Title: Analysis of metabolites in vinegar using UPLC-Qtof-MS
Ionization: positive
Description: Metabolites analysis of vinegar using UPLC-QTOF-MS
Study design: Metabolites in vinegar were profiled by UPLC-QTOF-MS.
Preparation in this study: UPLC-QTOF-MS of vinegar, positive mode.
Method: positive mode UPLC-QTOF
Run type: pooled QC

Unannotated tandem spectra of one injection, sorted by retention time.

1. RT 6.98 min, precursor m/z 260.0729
98.0694 100
81.0444 49
98.9748 36
140.0332 31
143.0279 29
242.1028 25
97.0748 16
116.0708 13
99.0106 12
54.0316 12
84.0754 11
96.0587 8
100.0392 4

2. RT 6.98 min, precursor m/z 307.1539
142.0488 100
70.0627 56
114.0533 45
164.9265 36
152.0773 34
138.0552 33
128.0707 32
126.0941 31
98.9755 28
130.0490 26
130.0835 19
84.0784 18
98.0930 8
112.0840 6
85.0275 5

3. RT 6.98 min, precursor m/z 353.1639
335.1585 100
353.1610 73
128.0675 52
130.0941 40
191.0394 37
128.9474 30
116.0528 23
174.0798 21
112.0900 19
70.0627 18
269.1188 17
230.1006 16
84.0823 15
153.0490 13
152.0755 13
60.0536 8
114.1062 8
276.1032 6
170.0849 5
98.9839 4

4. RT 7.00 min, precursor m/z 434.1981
434.2018 100
430.1629 77
254.0052 42
196.9924 20
363.0417 12
333.0741 11

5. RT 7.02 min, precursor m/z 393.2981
187.1559 100
254.1429 36
114.0946 30
170.1366 29
393.2924 22
84.0758 10
156.1194 7
70.0661 5

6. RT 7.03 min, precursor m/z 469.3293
469.3234 100
201.1756 45
114.0911 18
425.2094 14
343.0164 13
323.0714 13
245.1607 11
293.1675 10
293.1880 7
85.0674 6
70.0628 6
329.1795 5
275.1542 5
144.0682 2
101.0674 1

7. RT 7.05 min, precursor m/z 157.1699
111.0745 100
84.0643 85
83.0577 57
94.0474 57
96.0657 36
110.0759 34
82.0521 11
58.0634 6
70.0285 3
58.0688 3
57.0546 3

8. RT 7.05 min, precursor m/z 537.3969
282.0525 100
281.0514 91
537.3975 72
416.0392 65
504.1154 52
342.0254 33
415.0367 33
341.0131 27
147.0625 20
148.0699 17
300.0605 9
299.3070 9
298.0906 9
504.0866 9
221.0832 6
300.0502 4
73.0496 4
223.0710 3

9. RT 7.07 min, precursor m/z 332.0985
168.1146 100
109.0754 61
252.1356 47
204.1147 36
97.0754 27
288.1527 27
124.0858 22
125.0692 19
138.1035 18
126.1025 18
270.1423 14
212.0500 13
170.0905 13
234.1272 11
143.0325 11
95.0599 10
288.1692 10
150.1050 10
123.0771 9
223.1023 9
194.0396 7
229.1302 7
250.1163 6
110.0833 6
130.0478 5
188.1185 5
315.1882 5
136.0872 4
84.0436 4
212.0635 4
212.1044 4
206.1214 4
288.1043 3
97.0267 3
216.1079 3
192.0658 2

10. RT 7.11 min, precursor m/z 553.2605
553.2644 100
422.1933 43
356.0622 31
399.2034 25
355.0743 20
127.0859 18
250.1197 10
229.1229 9
336.1597 8
114.0902 7
229.1112 3

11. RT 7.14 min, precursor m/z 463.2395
342.0197 100
463.2448 57
341.0192 29
430.0943 28
446.2172 18
147.0698 12
426.2662 7
73.0467 7
325.9948 6
127.0983 6
360.0329 5
392.2109 4
148.0653 2
342.0486 2
223.0591 2

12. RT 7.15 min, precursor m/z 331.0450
207.0428 100
269.0448 64
225.0566 50
98.9847 45
181.0648 44
195.0415 42
179.0524 41
228.1216 39
251.0997 38
163.0522 36
251.0318 29
109.9914 24
182.0135 23
201.0630 23
151.0486 21
124.0041 21
313.1097 15
296.0759 15
229.1927 15
128.0021 15
181.0282 15
152.0327 13
132.0680 12
56.9639 12
165.0298 11
287.0645 11
143.9932 10
112.0061 10
140.1040 10
137.0654 10
86.0981 10
198.0097 9
183.0442 9
96.0116 9
72.9582 8
125.9866 7

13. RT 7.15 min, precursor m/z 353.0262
336.1395 100
130.0913 42
128.0714 33
335.1536 32
276.1223 29
230.1033 26
191.0479 26
335.1656 25
249.0130 22
114.0956 20
247.0452 18
216.0952 17
174.0786 15
158.0944 15
70.0650 14
335.1730 13
318.1360 12
233.1148 11
127.1055 8
275.1427 8
263.0691 8
233.0815 7
215.0354 7
152.0778 6
318.1135 4
232.1141 4

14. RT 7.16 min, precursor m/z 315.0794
282.0526 100
266.0189 12
315.0814 11
281.0435 4
70.0640 3
245.1191 3
208.0341 3
269.0779 3
182.0349 2

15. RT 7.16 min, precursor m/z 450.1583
450.1626 100
331.1008 80
266.0101 12
128.1062 9
406.1768 8
433.1949 6
142.1201 5
142.0488 5
232.1099 5
229.1039 5
210.9521 5
98.9844 2

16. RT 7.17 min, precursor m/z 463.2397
342.0204 100
463.2409 85
341.0159 39
430.0869 32
446.2167 21
148.0695 17
331.0899 10
147.0646 9
73.0449 8
223.1259 6
208.0341 6
207.0303 6
58.0725 5
326.1763 5
341.0381 3

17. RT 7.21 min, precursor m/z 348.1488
184.1209 100
98.9848 75
125.0818 60
348.1505 31
167.0922 26
239.1230 26
96.0627 23
125.1005 22
111.0640 21
228.1302 20
137.0746 20
113.0819 18
287.1370 17
99.0642 13
228.1132 10
84.0775 9
142.1114 8
138.1054 8
111.0474 7
97.0526 7
95.0834 7
304.1701 6
46.0641 3

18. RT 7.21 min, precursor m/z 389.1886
129.0540 100
299.1666 70
101.0648 41
207.0235 39
102.0665 27
130.0577 23
289.1360 23
111.0466 21
71.0860 17
143.0324 16
118.0819 7

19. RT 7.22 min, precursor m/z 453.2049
253.1194 100
356.1177 55
373.1429 26
236.0938 19
235.1083 15
208.0998 14
280.1140 11
332.0800 10
254.1031 9
401.1459 8
225.1243 6
310.1014 6
286.0720 6
212.1284 5
180.0987 5
251.1288 4
391.1494 4
331.0934 4
270.1336 3
270.1463 3
252.1245 3
207.1134 3
391.1633 3
144.9281 2
271.0453 2
271.1263 2
230.1484 2

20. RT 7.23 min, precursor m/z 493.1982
373.1612 100
253.1176 78
191.1156 6
329.1710 4
397.1868 4
337.1422 4
148.0701 3
204.0826 3
329.1126 2
46.0647 2

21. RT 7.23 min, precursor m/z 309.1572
84.0797 100
128.0698 56
130.0852 52
208.0618 45
130.0499 44
97.0282 24
147.1119 17
225.1227 15
82.0637 15
192.0666 14
238.0743 13
85.0270 13
225.0864 12
273.1196 10
84.0442 8
212.1309 8
126.0531 8
81.0329 7
162.0549 7
228.0941 7
148.0776 6
245.1076 6
127.0370 6
142.0498 5
189.1188 5
209.0988 5
255.1321 5
96.0431 5
273.1464 5
237.0758 5
110.0582 4
210.1136 4
136.0738 4
180.0980 4
134.0589 4
194.0800 4

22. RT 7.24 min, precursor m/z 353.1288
233.0846 100
335.1581 71
250.1527 46
128.0704 20
276.1126 18
130.0857 13
174.0758 12
249.1544 12
275.1336 12
152.0712 11
191.0388 11
216.1019 10
232.1429 9
191.0723 9
258.1077 9
248.1511 9
336.1400 8
309.2319 8
290.1262 7
233.0491 7
231.1412 7
311.1195 6
248.1623 5
233.1283 5
230.1412 5
128.9570 5
116.0928 5
191.0778 5
97.0305 4
172.1138 4
353.1335 4
46.0652 4
318.1256 4
318.1407 4
138.0883 4
60.0529 3

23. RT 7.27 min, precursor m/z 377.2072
274.1465 100
256.1374 35
128.1066 26
238.1270 17
234.9175 14
246.1169 12
128.9485 11
196.1162 11
315.2051 10
359.1973 9
127.0964 7
360.0765 7
332.2030 7
315.2280 7
300.1203 6
187.1815 6
273.1569 6
333.2198 6
359.2253 5
84.0766 5
170.0681 5
99.0203 5
248.1535 4
231.1712 4
70.0628 4
98.0959 4
129.0321 2

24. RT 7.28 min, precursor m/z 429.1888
308.1154 100
326.1313 55
290.1111 22
429.1934 21
128.1062 15
397.2655 14
328.0827 12
289.2205 12
341.0297 9
290.0959 6
84.0819 5

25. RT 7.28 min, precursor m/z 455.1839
352.1235 100
128.1060 25
334.1158 16
187.1805 14
411.1919 10
256.1333 7
455.1771 5
316.1020 5
231.1706 4
351.1371 3
315.2086 3
338.1761 3
271.1969 2

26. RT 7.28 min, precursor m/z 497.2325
352.1203 100
394.1695 86
376.1568 84
315.2090 81
453.2379 70
274.1501 65
256.1355 63
358.1506 58
261.0965 43
376.1774 42
187.1768 38
184.0746 38
128.1068 37
435.2335 37
333.2257 32
497.2284 31
231.1749 23
479.3268 17
453.2532 16
340.1404 14
334.1145 14
238.1227 12
359.1865 10
289.2103 9
187.1584 7
60.0795 4
231.1599 4
86.0957 2

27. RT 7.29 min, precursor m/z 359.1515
221.1032 100
239.1125 81
179.0787 53
136.0392 40
341.1181 30
315.1630 20
195.1231 18
204.0835 16
222.0737 16
180.0673 15
177.1111 14
345.0943 14
135.0887 7
165.1115 6
164.0822 6
279.1393 6
181.0864 5
178.0544 4
197.0930 4
84.0405 3
92.0463 2

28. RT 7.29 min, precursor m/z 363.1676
114.0963 100
173.1414 81
70.0645 63
221.0905 52
363.1691 38
260.1316 38
112.0884 34
224.1070 30
283.1512 23
136.0347 19
359.1338 19
241.1457 16
162.0630 13
156.1022 13
345.1752 6
327.0821 6
315.1617 6
242.1373 5
239.1210 5
164.1012 4
60.0528 3

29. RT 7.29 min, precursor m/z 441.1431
173.1397 100
70.0639 35
217.1283 26
112.0858 20
114.1006 16
441.1435 14
114.0908 14
301.1697 11
338.1086 11
361.1343 8
156.1115 6
345.1569 6
241.1452 5
197.1370 5
319.1173 5
60.0545 5
379.1466 4
283.1588 4
344.1010 4
198.1118 3
274.9127 3
261.0791 3
302.0806 3
158.0938 3
397.1511 3
174.1416 3
72.0800 3
257.1672 3
131.1284 3
261.0949 3
138.1049 2
320.1066 2
239.1439 2
265.1436 2

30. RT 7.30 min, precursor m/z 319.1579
155.1001 100
83.0603 68
156.0746 62
157.0844 60
96.0612 51
154.0949 50
229.0531 46
70.0636 43
226.2011 43
225.0931 43
95.0627 41
191.0977 37
85.0280 35
111.0708 34
97.0262 34
110.0689 32
225.2554 29
222.1591 28
198.0871 27
96.0692 26
257.1631 25
114.0993 25
229.2881 23
228.8811 23
227.0242 23
203.1164 22
286.0399 19
239.1187 18
224.2623 17
125.0887 17
221.9875 17
112.0489 16
111.0536 16
191.1057 16
301.1869 13
112.0824 12

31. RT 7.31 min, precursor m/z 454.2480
337.1791 100
351.1331 81
217.1309 44
173.1386 39
118.0856 30
333.1210 27
257.1619 17
187.1812 15
410.1880 15
128.1066 14
293.1832 12
255.1497 8
255.1363 7
271.2037 7
114.0941 6
323.1010 6
253.1150 5
237.1295 5
112.0851 5
374.1471 5
374.1661 5
100.0785 4
254.1198 4
70.0651 4
337.1493 4
208.0952 3
195.1199 3
351.1074 3
314.2007 3
212.1222 2

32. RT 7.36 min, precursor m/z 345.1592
98.9826 100
225.1146 75
194.0929 70
328.0713 61
70.0619 28
209.1193 24
143.0244 20
109.0742 17

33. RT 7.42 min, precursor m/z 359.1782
221.1008 100
239.1131 84
341.1129 47
222.0752 42
179.0740 33
136.0380 33
128.9514 18
279.1380 17
197.0999 17
271.1408 16
341.1298 15
177.1051 15
280.1215 13
143.0287 12
204.0631 12
342.1053 11
195.1190 11
204.0846 10
178.0591 9
194.0778 8
315.1561 8
359.1831 7
239.1445 6
179.0938 6
342.1710 5
209.0922 5
252.1328 5
315.1819 5
180.0750 5
195.1414 4
153.0936 4
299.1269 4

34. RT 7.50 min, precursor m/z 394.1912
274.1510 100
394.1877 80
46.0636 39
221.1314 27
376.2211 26
215.0988 20
193.0889 19
78.9834 16
257.1199 14
194.0844 12
299.1220 8
111.0689 5

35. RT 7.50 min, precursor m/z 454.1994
338.1045 100
357.1202 56
254.1246 53
230.1821 53
337.1737 42
436.2012 41
242.1286 41
169.1307 41
333.1129 39
320.1007 29
100.0777 28
418.1741 27
253.1178 26
171.1481 26
358.2180 25
281.1298 22
212.1763 22
118.0853 21
255.1413 21
175.1209 17
114.0859 16
351.1232 12
302.0876 11
128.1089 11
257.1695 11
217.1280 10
114.0937 5
110.0939 3

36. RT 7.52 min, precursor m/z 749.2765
627.3581 100
366.1417 92
717.4223 68
204.0869 36
675.8866 33
528.1854 29
256.1342 27
587.2410 20
732.3242 11
528.2081 10
245.0911 7

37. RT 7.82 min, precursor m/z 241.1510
98.9746 100
208.0348 54
109.0733 21
110.0667 20
178.0853 11
99.0098 11
120.0093 10
94.0717 8
196.9578 4
182.1575 4

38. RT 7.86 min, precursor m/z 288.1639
193.0981 100
181.0945 68
151.0879 63
211.1067 59
270.1600 54
226.1079 45
223.1194 41
208.0998 31
288.1668 29
175.0886 26
135.0853 22
122.0856 18
165.1044 18
180.1013 18
253.1299 16
210.1372 16
197.1353 16
109.0750 15
206.0969 12
235.1191 12
163.0750 11
225.1112 11
163.0819 9
149.0698 9
121.0738 8
229.1184 7
176.0894 7
94.0567 7
107.0831 6
97.0655 6
96.0696 6
116.0673 5
112.0869 4
106.0885 4
46.0643 4
217.1159 4

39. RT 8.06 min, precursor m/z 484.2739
484.2777 100
405.1664 21
81.0683 2
175.1217 2

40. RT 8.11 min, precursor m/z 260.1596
195.1101 100
98.9743 80
165.1015 67
225.1216 31
136.0995 28
207.1128 23
135.0902 19
163.0776 18
180.1005 14
164.0903 14
137.1066 10
84.0780 9
182.1259 9
177.1014 9
242.1073 9
149.1121 8
179.1171 7
128.0712 5
242.1554 3
95.0840 3
175.1150 3
143.0272 3
123.0979 2
107.0830 2
85.0629 2
